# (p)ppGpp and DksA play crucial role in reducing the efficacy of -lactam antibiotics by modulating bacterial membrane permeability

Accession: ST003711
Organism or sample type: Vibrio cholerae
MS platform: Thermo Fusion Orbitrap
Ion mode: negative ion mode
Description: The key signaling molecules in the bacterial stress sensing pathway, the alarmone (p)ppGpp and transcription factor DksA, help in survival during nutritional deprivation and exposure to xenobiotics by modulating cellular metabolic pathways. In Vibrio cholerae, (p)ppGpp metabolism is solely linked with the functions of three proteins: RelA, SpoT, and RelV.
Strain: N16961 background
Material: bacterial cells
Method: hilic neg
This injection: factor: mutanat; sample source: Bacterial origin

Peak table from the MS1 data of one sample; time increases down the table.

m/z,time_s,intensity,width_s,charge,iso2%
240.9922,435,1.7e4,9,-,-
346.9740,437,4.2e4,5,-,-
494.9490,437,2.4e4,16,-,-
178.9726,439,5.2e4,23,-,-
368.9768,439,4.2e4,18,-,-
320.9713,439,3.4e4,18,-,-
140.9183,439,3.4e4,11,-,-
102.9566,439,2.9e4,16,-,-
84.9905,439,2.6e4,18,-,-
322.9683,439,1.4e4,14,-,-
316.9843,439,1.3e4,12,-,-
194.9887,441,5.4e4,12,-,-
198.9755,441,5.0e4,16,-,-
282.9579,441,4.2e4,16,-,-
166.9937,441,3.6e4,16,-,-
796.9566,441,3.5e4,9,-,-
647.9724,441,3.3e4,9,-,-
598.9551,441,3.1e4,14,-,-
802.9540,441,3.1e4,12,-,-
260.9760,441,3.1e4,16,-,-
504.9717,441,2.9e4,9,-,-
304.9570,441,2.6e4,11,-,-
348.9664,441,2.5e4,12,-,-
666.9424,441,2.4e4,12,-,-
182.0127,441,2.0e4,16,-,-
171.0274,441,1.9e4,14,-,-
222.9792,441,1.9e4,11,-,-
126.9834,441,1.9e4,12,-,-
794.9662,441,1.9e4,12,-,-
778.9351,441,1.7e4,14,-,-
127.0183,441,1.4e4,14,-,-
143.1122,441,1.4e4,14,-,-
868.9253,441,1.3e4,12,-,-
141.0005,442,5.1e4,12,-,-
364.9791,442,4.8e4,12,-,-
446.9820,442,3.7e4,9,-,-
577.0099,442,3.3e4,11,-,-
884.9570,442,3.2e4,12,1,-
702.9710,442,3.1e4,9,-,-
669.4794,442,3.1e4,9,-,-
912.9525,442,3.1e4,9,-,-
141.0866,442,2.7e4,12,-,-
140.9793,442,2.7e4,12,-,-
82.0032,442,2.6e4,11,-,-
600.9705,442,2.6e4,12,-,-
628.4774,442,2.5e4,9,-,-
546.9625,442,2.5e4,11,-,-
682.9737,442,2.4e4,12,-,-
305.0880,442,2.3e4,7,-,-
518.9677,442,2.2e4,12,-,-
628.9661,442,2.1e4,7,-,-
748.9459,442,2.1e4,11,-,-
140.0090,442,2.1e4,11,-,-
770.9483,442,2.0e4,12,-,-
386.9433,442,2.0e4,16,-,-
528.9854,442,2.0e4,11,-,-
266.9631,442,1.9e4,12,-,-
673.9502,442,1.8e4,9,-,-
512.9870,442,1.8e4,9,-,-
200.9725,442,1.8e4,11,-,-
223.0606,442,1.7e4,12,-,-
382.9563,442,1.6e4,11,-,-
658.9760,442,1.5e4,11,-,-
480.9906,442,1.4e4,9,-,-
200.9548,442,7.9e3,14,-,-
731.9924,444,5.4e4,7,-,-
836.9777,444,5.4e4,11,-,-
791.9832,444,5.3e4,7,-,-
634.9940,444,5.2e4,11,-,-
605.0045,444,5.0e4,9,-,-
594.9895,444,4.8e4,9,-,-
661.9700,444,4.8e4,9,-,-
620.9678,444,4.8e4,9,-,-
545.9728,444,4.8e4,11,-,-
635.9917,444,4.5e4,7,-,-
687.0074,444,4.4e4,9,-,-
657.4986,444,4.3e4,5,-,-
698.5007,444,4.1e4,7,-,-
970.9943,444,4.0e4,7,-,-
579.9668,444,3.8e4,9,-,-
743.9729,444,3.7e4,7,-,-
606.9708,444,3.6e4,9,-,-
721.9594,444,3.6e4,9,-,-
803.9618,444,3.5e4,9,-,-
918.9807,444,3.4e4,7,-,-
575.4957,444,3.2e4,9,-,-
364.9609,444,3.1e4,16,-,-
616.4972,444,3.1e4,9,-,-
553.0116,444,3.0e4,9,-,-
755.9532,444,2.9e4,9,-,-
606.9989,444,2.8e4,9,-,-
717.9664,444,2.7e4,9,-,-
565.9691,444,2.6e4,9,-,-
897.5295,444,2.5e4,9,-,-
830.9491,444,2.5e4,9,-,-
673.0281,444,2.4e4,9,-,-
780.5038,444,2.4e4,7,-,-
528.9670,444,1.7e4,12,-,-
430.9690,444,1.5e4,11,-,-
822.9616,444,1.5e4,12,-,-
